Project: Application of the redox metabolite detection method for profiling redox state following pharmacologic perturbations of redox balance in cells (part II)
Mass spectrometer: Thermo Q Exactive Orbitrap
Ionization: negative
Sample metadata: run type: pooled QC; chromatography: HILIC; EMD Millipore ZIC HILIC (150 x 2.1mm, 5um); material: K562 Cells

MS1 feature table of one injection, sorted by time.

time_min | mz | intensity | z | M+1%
5.95 | 550.044 | 2.2e4 | - | -
5.97 | 424.068 | 7.3e4 | - | -
5.97 | 446.060 | 4.8e4 | - | -
5.99 | 581.111 | 2.4e5 | 1 | 25
5.99 | 128.042 | 2.4e5 | - | -
5.99 | 452.067 | 1.8e5 | 1 | 16
5.99 | 168.015 | 1.4e5 | - | -
5.99 | 408.091 | 1.3e5 | - | -
5.99 | 127.997 | 1.1e5 | - | -
5.99 | 212.018 | 9.7e4 | - | -
5.99 | 490.148 | 9.7e4 | - | -
5.99 | 214.120 | 8.1e4 | - | -
5.99 | 603.093 | 7.1e4 | - | -
5.99 | 128.019 | 7.1e4 | - | -
5.99 | 111.020 | 7.0e4 | - | -
5.99 | 641.175 | 6.9e4 | 1 | 29
5.99 | 165.991 | 6.8e4 | - | -
5.99 | 317.016 | 6.2e4 | - | -
5.99 | 327.998 | 6.1e4 | - | -
5.99 | 154.058 | 6.1e4 | - | -
5.99 | 172.143 | 6.0e4 | - | -
5.99 | 317.007 | 5.6e4 | - | -
5.99 | 732.137 | 5.5e4 | - | -
5.99 | 430.073 | 4.9e4 | - | -
5.99 | 597.084 | 4.8e4 | - | -
5.99 | 559.116 | 4.8e4 | 1 | 41
5.99 | 128.049 | 4.7e4 | - | -
5.99 | 439.958 | 4.6e4 | - | -
5.99 | 128.073 | 4.4e4 | - | -
5.99 | 575.093 | 4.0e4 | - | -
5.99 | 236.106 | 3.4e4 | - | -
5.99 | 652.095 | 3.1e4 | - | -
5.99 | 408.105 | 2.8e4 | - | -
5.99 | 667.029 | 2.3e4 | - | -
5.99 | 185.994 | 2.3e4 | - | -
5.99 | 372.958 | 2.2e4 | - | -
6.01 | 567.974 | 3.3e4 | - | -
6.01 | 468.104 | 2.1e4 | - | -
6.02 | 302.001 | 1.1e5 | - | -
6.02 | 268.044 | 9.2e4 | - | -
6.02 | 354.108 | 7.8e4 | - | -
6.02 | 474.049 | 5.4e4 | - | -
6.02 | 128.024 | 4.8e4 | - | -
6.02 | 241.145 | 4.6e4 | - | -
6.02 | 145.124 | 3.9e4 | - | -
6.02 | 105.960 | 3.7e4 | - | -
6.02 | 170.082 | 3.4e4 | - | -
6.02 | 307.989 | 3.3e4 | - | -
6.02 | 340.029 | 3.2e4 | - | -
6.02 | 491.054 | 3.1e4 | - | -
6.02 | 282.035 | 3.1e4 | - | -
6.02 | 280.236 | 2.9e4 | - | -
6.02 | 505.132 | 2.5e4 | - | -
6.02 | 366.168 | 2.4e4 | - | -
6.02 | 242.104 | 2.3e4 | - | -
6.06 | 323.024 | 2.1e5 | 1 | 17
6.06 | 363.017 | 8.6e4 | - | -
6.06 | 155.010 | 6.5e4 | - | -
6.06 | 339.062 | 5.7e4 | - | -
6.06 | 205.984 | 4.5e4 | - | -
6.06 | 91.040 | 3.6e4 | - | -
6.06 | 338.998 | 3.5e4 | - | -
6.06 | 341.022 | 2.9e4 | - | -
6.06 | 427.307 | 2.9e4 | - | -
6.06 | 280.044 | 2.8e4 | - | -
6.06 | 496.031 | 2.8e4 | - | -
6.06 | 490.086 | 2.8e4 | - | -
6.06 | 260.129 | 2.7e4 | - | -
6.06 | 317.063 | 2.2e4 | - | -
6.08 | 317.079 | 9.3e4 | - | -
6.08 | 299.069 | 8.3e4 | - | -
6.08 | 319.079 | 6.8e4 | - | -
6.08 | 651.092 | 6.1e4 | - | -
6.08 | 428.989 | 2.8e4 | - | -
6.08 | 249.965 | 2.5e4 | - | -
6.10 | 225.065 | 1.3e5 | 1 | 14
6.10 | 295.975 | 1.1e5 | - | -
6.10 | 271.956 | 5.0e4 | - | -
6.10 | 208.008 | 4.7e4 | - | -
6.10 | 152.036 | 4.7e4 | - | -
6.10 | 376.090 | 4.3e4 | - | -
6.10 | 188.093 | 3.6e4 | - | -
6.10 | 224.083 | 3.5e4 | - | -
6.10 | 398.072 | 2.7e4 | - | -
6.10 | 273.980 | 2.6e4 | - | -
6.10 | 313.973 | 2.5e4 | - | -
6.10 | 233.022 | 2.5e4 | - | -
6.10 | 357.000 | 2.3e4 | - | -
6.12 | 452.096 | 2.4e4 | - | -
6.13 | 361.947 | 5.9e4 | - | -
6.13 | 379.054 | 3.5e4 | - | -
6.13 | 103.040 | 3.0e4 | - | -
6.13 | 371.022 | 2.8e4 | - | -
6.13 | 283.069 | 2.3e4 | - | -
6.13 | 311.948 | 2.3e4 | - | -
6.17 | 265.057 | 5.3e4 | - | -
6.17 | 136.041 | 4.7e4 | - | -
6.17 | 156.067 | 2.8e4 | - | -
6.17 | 289.957 | 2.6e4 | - | -
6.17 | 267.233 | 2.6e4 | - | -
6.17 | 227.129 | 2.5e4 | - | -
6.17 | 196.025 | 2.3e4 | - | -
6.19 | 331.029 | 3.6e4 | - | -
6.21 | 255.019 | 3.0e4 | - | -
6.21 | 401.939 | 2.6e4 | - | -
6.21 | 164.036 | 2.5e4 | - | -
6.24 | 318.933 | 5.4e4 | - | -
6.24 | 187.073 | 3.7e4 | - | -
6.24 | 245.039 | 2.9e4 | - | -
6.24 | 143.035 | 2.5e4 | - | -
6.24 | 74.033 | 2.2e4 | - | -
6.28 | 387.822 | 3.5e4 | - | -
6.28 | 155.072 | 2.8e4 | - | -
6.28 | 234.150 | 2.2e4 | - | -
6.31 | 126.020 | 3.8e4 | - | -
6.31 | 456.940 | 2.8e4 | - | -
6.31 | 127.004 | 2.6e4 | - | -
6.31 | 100.041 | 2.2e4 | - | -
6.31 | 236.174 | 2.2e4 | - | -
6.35 | 144.030 | 6.8e4 | - | -
6.35 | 127.040 | 2.3e4 | - | -
6.39 | 76.970 | 1.6e5 | - | -
6.39 | 338.074 | 1.4e5 | 1 | 16
6.39 | 121.051 | 1.1e5 | - | -
6.39 | 116.035 | 9.9e4 | - | -
6.39 | 98.025 | 6.6e4 | - | -
6.39 | 208.021 | 4.8e4 | - | -
6.39 | 273.992 | 2.8e4 | - | -
6.39 | 104.035 | 2.8e4 | - | -
6.39 | 260.129 | 2.1e4 | - | -
6.41 | 231.024 | 4.1e4 | - | -
6.42 | 168.028 | 7.9e4 | - | -
6.42 | 74.025 | 5.5e4 | - | -
6.42 | 194.906 | 3.2e4 | - | -
6.42 | 166.016 | 2.7e4 | - | -
6.42 | 134.865 | 2.2e4 | - | -
6.46 | 119.035 | 6.2e4 | - | -
6.46 | 211.134 | 2.7e4 | - | -
6.46 | 74.033 | 2.3e4 | - | -
6.46 | 258.921 | 2.2e4 | - | -
6.50 | 124.992 | 9.7e4 | - | -
6.50 | 137.036 | 9.0e4 | - | -
6.50 | 250.037 | 3.7e4 | - | -
6.50 | 207.103 | 2.2e4 | - | -
6.53 | 204.914 | 1.1e5 | - | -
6.53 | 140.978 | 1.0e5 | - | -
6.53 | 203.068 | 7.8e4 | - | -
6.53 | 166.958 | 5.8e4 | - | -
6.53 | 312.902 | 4.8e4 | - | -
6.53 | 105.936 | 4.6e4 | - | -
6.53 | 184.968 | 4.4e4 | - | -
6.53 | 352.895 | 4.3e4 | - | -
6.53 | 226.084 | 3.5e4 | - | -
6.53 | 394.852 | 3.3e4 | - | -
6.53 | 158.944 | 3.2e4 | - | -
6.53 | 418.867 | 3.0e4 | - | -
6.57 | 206.047 | 1.4e5 | - | -
6.57 | 206.950 | 1.1e5 | - | -
6.57 | 244.906 | 7.6e4 | - | -
6.57 | 310.878 | 5.4e4 | - | -
6.57 | 220.147 | 5.1e4 | - | -
6.57 | 199.098 | 4.0e4 | - | -
6.57 | 138.942 | 3.5e4 | - | -
6.57 | 135.945 | 3.3e4 | - | -
6.57 | 155.046 | 3.1e4 | - | -
6.57 | 234.158 | 2.6e4 | - | -
6.57 | 153.092 | 2.3e4 | - | -
6.57 | 149.061 | 2.2e4 | - | -
6.57 | 238.949 | 2.2e4 | - | -
6.57 | 172.025 | 2.2e4 | - | -
6.57 | 434.843 | 2.2e4 | - | -
6.59 | 272.019 | 5.3e4 | - | -
6.61 | 312.012 | 1.1e5 | - | -
6.61 | 210.986 | 2.8e4 | - | -
6.61 | 268.925 | 2.6e4 | - | -
6.61 | 154.948 | 2.5e4 | - | -
6.61 | 328.926 | 2.4e4 | - | -
6.61 | 264.908 | 2.4e4 | - | -
6.61 | 201.114 | 2.4e4 | - | -
6.61 | 131.072 | 2.3e4 | - | -
6.61 | 168.031 | 2.2e4 | - | -
6.64 | 246.930 | 1.2e5 | - | -
6.64 | 334.897 | 1.1e5 | - | -
6.64 | 172.958 | 8.0e4 | - | -
6.64 | 163.062 | 7.2e4 | - | -
6.64 | 206.938 | 4.2e4 | - | -
6.64 | 286.922 | 3.5e4 | - | -
6.64 | 178.993 | 2.5e4 | - | -
6.64 | 163.113 | 2.4e4 | - | -
6.64 | 265.044 | 2.3e4 | - | -
6.64 | 80.012 | 2.2e4 | - | -
6.64 | 483.948 | 2.2e4 | - | -
6.68 | 146.082 | 5.3e4 | - | -
6.68 | 350.871 | 2.5e4 | - | -
6.68 | 288.887 | 2.4e4 | - | -
6.68 | 228.000 | 2.2e4 | - | -
6.68 | 153.031 | 2.2e4 | - | -
6.68 | 189.077 | 2.1e4 | - | -
6.70 | 259.130 | 2.5e4 | - | -
6.72 | 400.869 | 6.1e4 | - | -
6.72 | 417.976 | 3.8e4 | - | -
6.72 | 290.945 | 3.5e4 | - | -
6.72 | 416.843 | 2.3e4 | - | -
6.72 | 159.103 | 2.2e4 | - | -
6.75 | 236.005 | 1.3e5 | - | -
6.75 | 440.861 | 2.5e4 | - | -
6.79 | 180.034 | 9.6e4 | - | -
6.79 | 290.030 | 7.2e4 | - | -
6.79 | 280.905 | 2.5e4 | - | -
6.79 | 268.071 | 2.4e4 | - | -
6.79 | 158.944 | 2.3e4 | - | -
6.79 | 244.966 | 2.3e4 | - | -
6.83 | 162.960 | 1.4e5 | - | -
6.83 | 377.984 | 6.1e4 | - | -
6.83 | 328.880 | 5.4e4 | - | -
6.83 | 117.056 | 3.5e4 | - | -
6.83 | 212.003 | 3.4e4 | - | -
6.83 | 140.036 | 2.7e4 | - | -
6.83 | 109.041 | 2.5e4 | - | -
6.83 | 92.025 | 2.1e4 | - | -
6.86 | 312.915 | 3.2e4 | - | -
6.86 | 233.078 | 2.6e4 | - | -
6.86 | 166.041 | 2.2e4 | - | -
6.90 | 224.916 | 3.7e4 | - | -
6.90 | 258.945 | 3.0e4 | - | -
6.90 | 280.237 | 2.8e4 | - | -
6.90 | 211.134 | 2.7e4 | - | -
6.90 | 168.031 | 2.5e4 | - | -
6.90 | 127.040 | 2.2e4 | - | -
6.90 | 290.017 | 2.1e4 | - | -
6.94 | 262.908 | 5.5e4 | - | -
6.94 | 122.086 | 5.2e4 | - | -
6.94 | 255.133 | 3.6e4 | - | -
6.94 | 103.040 | 2.6e4 | - | -
6.94 | 132.030 | 2.3e4 | - | -
6.94 | 320.020 | 2.2e4 | - | -
6.94 | 178.993 | 2.2e4 | - | -
6.97 | 187.098 | 8.6e4 | - | -
6.97 | 213.002 | 5.6e4 | - | -
6.97 | 149.097 | 5.1e4 | - | -
6.97 | 304.068 | 2.5e4 | - | -
6.97 | 75.995 | 2.4e4 | - | -
7.01 | 294.904 | 1.4e5 | - | -
7.01 | 157.051 | 4.0e4 | - | -
7.01 | 88.040 | 2.5e4 | - | -
7.08 | 255.019 | 4.5e4 | - | -
7.08 | 252.994 | 3.1e4 | - | -
7.08 | 173.046 | 2.7e4 | - | -
7.08 | 132.868 | 2.7e4 | - | -
7.08 | 187.001 | 2.5e4 | - | -
7.08 | 163.113 | 2.2e4 | - | -
7.08 | 213.143 | 2.2e4 | - | -
7.08 | 173.118 | 2.1e4 | - | -
7.08 | 264.909 | 2.1e4 | - | -
7.12 | 289.029 | 1.1e5 | - | -
7.12 | 242.028 | 9.3e4 | 1 | 17
7.12 | 295.886 | 6.5e4 | - | -
7.12 | 245.039 | 3.8e4 | - | -
7.12 | 784.155 | 3.4e4 | - | -
7.12 | 187.061 | 3.3e4 | - | -
7.12 | 105.990 | 2.6e4 | - | -
7.12 | 258.921 | 2.2e4 | - | -
7.12 | 225.150 | 2.1e4 | - | -
7.15 | 96.978 | 5.4e4 | - | -
7.15 | 76.991 | 2.1e4 | - | -
7.19 | 212.039 | 6.7e4 | - | -
7.19 | 359.961 | 4.6e4 | - | -
7.19 | 431.950 | 3.7e4 | - | -
7.19 | 425.933 | 3.2e4 | - | -
7.19 | 154.036 | 2.4e4 | - | -
7.23 | 251.101 | 1.6e5 | - | -
7.23 | 325.985 | 8.0e4 | - | -
7.23 | 278.011 | 7.0e4 | - | -
7.23 | 318.004 | 6.8e4 | - | -
7.23 | 429.152 | 6.5e4 | 1 | 19
7.23 | 260.013 | 6.3e4 | - | -
7.23 | 365.978 | 6.3e4 | - | -
7.23 | 253.996 | 5.0e4 | - | -
7.23 | 221.119 | 4.1e4 | - | -
7.23 | 383.976 | 3.9e4 | - | -
7.23 | 170.082 | 3.1e4 | - | -
7.23 | 120.070 | 2.9e4 | - | -
7.23 | 153.092 | 2.7e4 | - | -
7.23 | 238.031 | 2.2e4 | - | -
7.23 | 265.164 | 2.2e4 | - | -
7.23 | 455.049 | 2.1e4 | - | -
7.25 | 389.078 | 2.5e4 | - | -
7.26 | 99.009 | 1.7e5 | - | -
7.26 | 172.047 | 8.5e4 | - | -
7.26 | 319.968 | 4.5e4 | - | -
7.26 | 199.034 | 3.1e4 | - | -
7.26 | 166.016 | 2.6e4 | - | -
7.26 | 286.054 | 2.4e4 | - | -
7.26 | 111.045 | 2.2e4 | - | -
7.30 | 101.061 | 1.8e5 | - | -
7.30 | 275.041 | 2.5e4 | - | -
7.32 | 348.964 | 9.9e4 | - | -
7.34 | 105.019 | 1.2e5 | - | -
7.34 | 168.078 | 5.0e4 | - | -
7.34 | 411.142 | 3.2e4 | - | -
7.34 | 485.203 | 2.7e4 | - | -
7.34 | 96.009 | 2.5e4 | - | -
7.34 | 246.062 | 2.2e4 | - | -
7.34 | 146.966 | 2.2e4 | - | -
7.34 | 159.103 | 2.2e4 | - | -
7.36 | 573.117 | 4.1e4 | - | -
7.37 | 308.013 | 1.6e5 | 1 | 12
7.37 | 405.105 | 5.8e4 | - | -
7.37 | 413.978 | 5.4e4 | - | -
7.37 | 203.052 | 4.2e4 | - | -
7.37 | 114.020 | 3.4e4 | - | -
7.37 | 427.087 | 3.4e4 | - | -
7.37 | 171.030 | 3.4e4 | - | -
7.37 | 163.040 | 3.2e4 | - | -
7.37 | 243.045 | 2.9e4 | - | -
7.37 | 242.104 | 2.8e4 | - | -
7.37 | 218.023 | 2.5e4 | - | -
7.37 | 86.025 | 2.5e4 | - | -
7.37 | 229.959 | 2.3e4 | - | -
7.39 | 261.062 | 1.6e5 | - | -
7.39 | 354.084 | 4.3e4 | - | -
7.41 | 190.094 | 7.3e4 | - | -
7.41 | 391.093 | 3.5e4 | - | -
7.41 | 186.087 | 3.4e4 | - | -
7.41 | 300.026 | 2.4e4 | - | -
7.41 | 265.044 | 2.3e4 | - | -
7.41 | 174.017 | 2.2e4 | - | -
7.43 | 372.095 | 2.6e4 | - | -
7.43 | 323.987 | 2.1e4 | - | -
7.45 | 348.006 | 9.1e4 | - | -
7.45 | 383.123 | 7.5e4 | - | -
7.45 | 260.039 | 7.3e4 | 1 | 15
7.45 | 391.155 | 5.9e4 | - | -
7.45 | 326.011 | 5.7e4 | - | -
7.45 | 220.047 | 5.2e4 | - | -
7.45 | 366.004 | 5.2e4 | - | -
7.45 | 306.986 | 4.7e4 | - | -
7.45 | 236.024 | 4.1e4 | - | -
7.45 | 341.989 | 3.6e4 | - | -
7.45 | 413.137 | 3.4e4 | - | -
7.45 | 212.076 | 3.4e4 | - | -
7.45 | 201.077 | 3.1e4 | - | -
7.45 | 258.015 | 2.7e4 | - | -
7.45 | 453.970 | 2.7e4 | - | -
7.45 | 174.041 | 2.6e4 | - | -
7.45 | 135.945 | 2.6e4 | - | -
7.45 | 93.019 | 2.3e4 | - | -
7.47 | 297.047 | 1.2e5 | - | -
7.48 | 149.046 | 9.8e4 | - | -
7.48 | 301.996 | 4.1e4 | - | -
7.48 | 279.036 | 3.0e4 | - | -
7.52 | 152.981 | 4.8e4 | - | -
7.52 | 213.002 | 2.3e4 | - | -
7.52 | 126.031 | 2.3e4 | - | -
7.55 | 194.991 | 5.6e4 | - | -
7.55 | 400.869 | 3.7e4 | - | -
7.55 | 330.010 | 2.7e4 | - | -
7.55 | 328.925 | 2.4e4 | - | -
7.55 | 215.093 | 2.4e4 | - | -
7.55 | 136.041 | 2.4e4 | - | -
7.55 | 158.944 | 2.3e4 | - | -
7.59 | 156.943 | 1.5e5 | - | -
7.59 | 140.966 | 1.1e5 | 1 | 16
7.59 | 394.852 | 2.8e4 | - | -
7.59 | 124.040 | 2.7e4 | - | -
7.59 | 153.092 | 2.6e4 | - | -
7.59 | 138.942 | 2.3e4 | - | -
7.59 | 192.973 | 2.2e4 | - | -
7.63 | 111.009 | 2.3e5 | - | -
7.63 | 222.915 | 1.3e5 | - | -
7.63 | 328.880 | 5.6e4 | - | -
7.63 | 206.938 | 4.9e4 | - | -
7.63 | 418.867 | 2.3e4 | - | -
7.63 | 248.928 | 2.3e4 | - | -
7.65 | 262.908 | 4.9e4 | - | -
7.65 | 312.902 | 4.3e4 | - | -
7.65 | 346.878 | 2.2e4 | - | -
7.66 | 246.930 | 1.2e5 | - | -
7.66 | 377.984 | 4.1e4 | - | -
7.66 | 352.895 | 3.5e4 | - | -
7.66 | 163.113 | 2.7e4 | - | -
7.66 | 188.955 | 2.6e4 | - | -
7.66 | 260.129 | 2.1e4 | - | -
7.70 | 347.026 | 1.1e5 | 1 | 18
7.70 | 383.048 | 4.2e4 | - | -
7.70 | 288.887 | 3.2e4 | - | -
7.70 | 151.997 | 3.0e4 | - | -
7.70 | 151.077 | 2.3e4 | - | -
7.70 | 194.906 | 2.2e4 | - | -
7.70 | 131.071 | 2.2e4 | - | -
7.70 | 132.868 | 2.2e4 | - | -
7.74 | 99.009 | 1.7e5 | - | -
7.74 | 180.958 | 1.4e5 | - | -
7.74 | 259.005 | 3.6e4 | - | -
7.74 | 365.037 | 3.0e4 | - | -
7.74 | 286.922 | 2.9e4 | - | -
7.74 | 222.099 | 2.4e4 | - | -
7.74 | 117.056 | 2.2e4 | - | -
7.77 | 71.014 | 2.4e5 | - | -
7.77 | 144.976 | 3.4e4 | - | -
